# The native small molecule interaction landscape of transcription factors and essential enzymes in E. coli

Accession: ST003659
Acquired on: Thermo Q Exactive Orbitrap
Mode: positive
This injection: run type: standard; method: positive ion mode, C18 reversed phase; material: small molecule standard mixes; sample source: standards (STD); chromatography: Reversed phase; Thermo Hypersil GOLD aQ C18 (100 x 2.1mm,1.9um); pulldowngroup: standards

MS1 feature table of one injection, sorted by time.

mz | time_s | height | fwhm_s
335.219 | 471 | 3.5e4 | 8
495.489 | 472 | 6.8e4 | 4
617.548 | 472 | 4.9e4 | 6
192.972 | 472 | 4.5e4 | 18
277.141 | 472 | 4.1e4 | 6
245.078 | 472 | 4.1e4 | 13
235.205 | 472 | 3.8e4 | 17
177.055 | 472 | 3.5e4 | 21
643.372 | 473 | 1.7e5 | 10
211.094 | 473 | 5.2e4 | 7
406.329 | 473 | 3.8e4 | 11
369.188 | 473 | 3.5e4 | 4
221.117 | 473 | 3.3e4 | 5
609.557 | 474 | 2.0e5 | 18
607.578 | 474 | 8.9e4 | 9
623.386 | 474 | 7.6e4 | 5
253.252 | 474 | 4.0e4 | 47
325.272 | 474 | 3.8e4 | 24
521.529 | 475 | 1.3e5 | 10
679.451 | 475 | 5.3e4 | 4
644.375 | 476 | 6.8e4 | 13
655.316 | 476 | 4.5e4 | 4
265.142 | 476 | 3.7e4 | 12
631.538 | 477 | 8.0e4 | 15
639.657 | 477 | 7.1e4 | 17
193.159 | 477 | 4.3e4 | 34
439.381 | 478 | 3.4e4 | 10
273.261 | 479 | 7.9e4 | 66
259.245 | 479 | 7.0e4 | 36
335.125 | 479 | 3.2e4 | 6
355.272 | 480 | 4.1e4 | 14
351.305 | 481 | 1.1e5 | 10
579.546 | 482 | 5.4e4 | 4
197.117 | 482 | 4.4e4 | 46
269.174 | 482 | 3.7e4 | 8
183.138 | 482 | 3.7e4 | 13
271.115 | 483 | 3.7e4 | 13
175.026 | 483 | 3.7e4 | 8
253.180 | 484 | 5.0e4 | 40
571.461 | 484 | 4.8e4 | 10
